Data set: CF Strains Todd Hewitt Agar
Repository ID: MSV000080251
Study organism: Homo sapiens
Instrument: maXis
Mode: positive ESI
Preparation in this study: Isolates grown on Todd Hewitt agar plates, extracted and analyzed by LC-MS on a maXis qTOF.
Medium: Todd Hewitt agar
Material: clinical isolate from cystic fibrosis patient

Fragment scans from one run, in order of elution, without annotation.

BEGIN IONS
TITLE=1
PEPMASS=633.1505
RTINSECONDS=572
108.084 13
117.093 11
135.001 14
149.046 10
165.008 10
176.069 10
179.099 10
184.895 11
193.197 9
209.035 10
223.059 11
223.130 13
227.040 11
247.893 9
281.069 11
284.264 10
284.801 14
285.009 10
288.010 12
311.296 9
311.342 11
314.990 9
346.776 11
357.067 27
360.061 11
372.114 10
456.432 11
457.090 11
566.963 13
597.413 14
629.528 11
630.421 11
630.556 9
631.379 15
631.431 9
633.149 100
END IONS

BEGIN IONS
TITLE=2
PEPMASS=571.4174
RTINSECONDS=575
80.949 7
133.089 4
156.085 6
176.087 5
178.902 5
185.879 4
186.894 5
283.261 10
290.987 5
307.205 5
310.840 4
311.288 4
312.290 6
312.324 4
330.209 4
341.932 4
344.160 4
375.288 4
398.310 5
403.189 4
404.206 4
444.223 5
459.260 4
505.250 4
505.331 5
511.413 4
515.327 5
524.907 6
527.305 5
527.355 6
549.570 4
567.985 4
569.405 6
569.452 4
569.559 8
571.417 100
END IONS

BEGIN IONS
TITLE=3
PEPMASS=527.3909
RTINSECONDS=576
117.046 4
147.122 7
155.053 6
175.141 6
184.167 6
189.156 4
215.178 6
237.145 4
250.749 5
251.773 5
269.254 6
272.014 6
282.988 5
299.921 4
312.338 7
322.809 5
339.415 4
353.258 4
354.092 5
366.171 4
371.194 7
417.231 6
431.114 6
432.779 7
439.292 5
466.127 6
487.240 4
489.349 4
491.193 5
495.401 5
502.403 5
506.685 4
512.339 4
514.817 4
524.383 5
527.390 100
END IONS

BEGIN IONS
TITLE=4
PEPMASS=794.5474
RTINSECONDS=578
79.057 16
86.098 14
130.097 11
132.103 18
134.070 13
162.057 10
181.153 13
190.054 11
193.169 14
195.153 11
207.993 12
227.910 11
284.824 10
325.164 13
348.778 10
373.246 11
373.849 12
430.718 11
439.188 14
495.270 19
497.230 11
508.526 10
551.328 60
551.391 11
552.335 12
553.349 11
577.495 12
584.467 10
607.388 100
608.396 36
609.399 11
635.206 11
662.232 10
663.452 70
664.455 43
665.477 16
END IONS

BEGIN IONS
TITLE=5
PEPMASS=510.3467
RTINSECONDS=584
88.076 55
124.067 66
127.121 53
133.084 47
154.080 64
181.121 54
249.191 43
256.264 90
259.126 60
274.308 42
281.213 59
283.260 67
284.258 52
284.811 44
308.193 41
311.226 42
311.251 45
315.943 50
328.972 49
343.855 43
347.836 68
365.259 50
381.321 42
395.977 44
401.176 55
423.276 42
426.797 61
428.729 44
434.515 44
440.490 41
497.400 43
507.219 57
507.360 57
507.412 44
508.532 53
510.343 100
END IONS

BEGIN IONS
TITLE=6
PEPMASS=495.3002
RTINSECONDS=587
111.081 8
127.114 7
134.024 7
157.010 9
165.052 8
173.051 7
176.063 6
182.905 7
183.069 9
223.956 6
246.228 6
254.002 6
269.150 6
273.095 5
285.130 8
290.031 6
321.123 6
326.269 6
347.173 8
348.942 9
361.345 8
363.783 6
367.058 6
369.190 6
371.333 6
372.755 10
381.798 8
410.173 6
413.269 10
423.959 7
468.237 8
491.278 6
493.285 8
493.400 8
493.536 6
495.299 100
END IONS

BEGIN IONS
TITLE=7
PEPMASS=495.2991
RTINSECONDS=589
90.975 17
97.100 9
101.073 10
102.127 12
116.063 11
135.001 9
141.017 11
162.051 14
177.006 8
181.119 12
184.883 8
239.164 12
242.839 11
253.088 10
254.973 9
255.157 12
256.263 11
262.155 11
283.159 11
294.272 10
318.826 9
326.808 10
328.071 9
350.816 11
352.232 11
399.827 8
403.361 8
426.809 13
429.144 9
438.360 9
453.324 12
471.793 10
493.227 11
493.378 9
493.545 9
495.300 100
END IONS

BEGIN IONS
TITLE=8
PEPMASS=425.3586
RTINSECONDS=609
86.025 12
139.111 17
162.049 12
162.908 6
184.894 8
185.078 12
185.893 11
250.155 8
257.104 14
294.992 11
311.096 7
311.131 13
317.156 14
349.161 9
365.183 10
379.304 9
381.266 6
381.309 10
387.263 9
423.329 10
425.358 100
END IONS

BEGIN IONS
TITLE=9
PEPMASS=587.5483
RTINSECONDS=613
107.086 8
132.102 8
156.147 5
157.120 6
168.156 6
171.074 7
176.060 7
184.883 5
190.897 9
198.861 5
199.144 7
201.056 5
227.076 7
242.201 7
252.124 8
254.167 5
254.865 5
276.056 8
282.103 5
283.256 5
312.837 6
313.309 5
315.000 5
344.411 9
346.047 6
389.017 5
443.310 5
497.390 5
506.413 8
531.481 5
550.311 5
564.003 7
566.191 6
581.702 6
584.943 5
587.547 100
END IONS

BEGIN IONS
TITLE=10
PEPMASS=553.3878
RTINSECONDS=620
135.115 10
169.080 7
176.072 6
184.893 7
191.029 6
254.963 6
282.815 8
283.257 7
283.303 9
288.082 7
295.272 8
298.901 7
299.138 6
325.806 7
327.193 6
329.112 6
354.927 6
357.309 11
369.206 9
386.739 7
403.002 6
407.276 8
411.309 6
420.177 6
429.293 7
439.189 6
464.982 6
475.089 6
550.456 6
550.626 21
551.406 31
551.469 7
551.628 12
551.660 9
553.387 100
END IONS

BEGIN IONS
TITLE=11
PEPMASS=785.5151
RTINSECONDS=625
87.046 87
115.074 52
117.091 37
124.088 30
133.082 17
200.124 33
203.124 22
204.118 20
206.131 23
208.005 17
229.145 21
236.170 22
258.167 32
259.164 20
260.937 16
261.163 47
270.294 23
284.825 22
287.175 24
287.694 16
305.199 21
316.212 18
319.217 19
331.251 23
359.334 21
402.755 20
473.267 18
533.331 18
554.387 19
614.680 18
617.517 18
707.467 17
782.523 18
783.516 23
783.629 19
785.511 100
END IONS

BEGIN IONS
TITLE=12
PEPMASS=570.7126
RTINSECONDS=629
176.071 42
177.062 47
178.899 57
192.913 44
226.947 48
233.125 43
255.112 53
255.182 46
256.983 47
261.068 43
286.017 49
301.311 50
313.196 51
313.305 57
323.958 43
325.211 52
347.287 53
352.810 45
356.866 55
369.084 43
370.996 43
373.293 53
380.758 46
380.905 53
383.310 53
400.961 45
420.825 45
455.277 48
457.349 43
461.324 46
488.418 51
499.285 51
548.383 48
568.495 56
568.557 100
570.720 55
END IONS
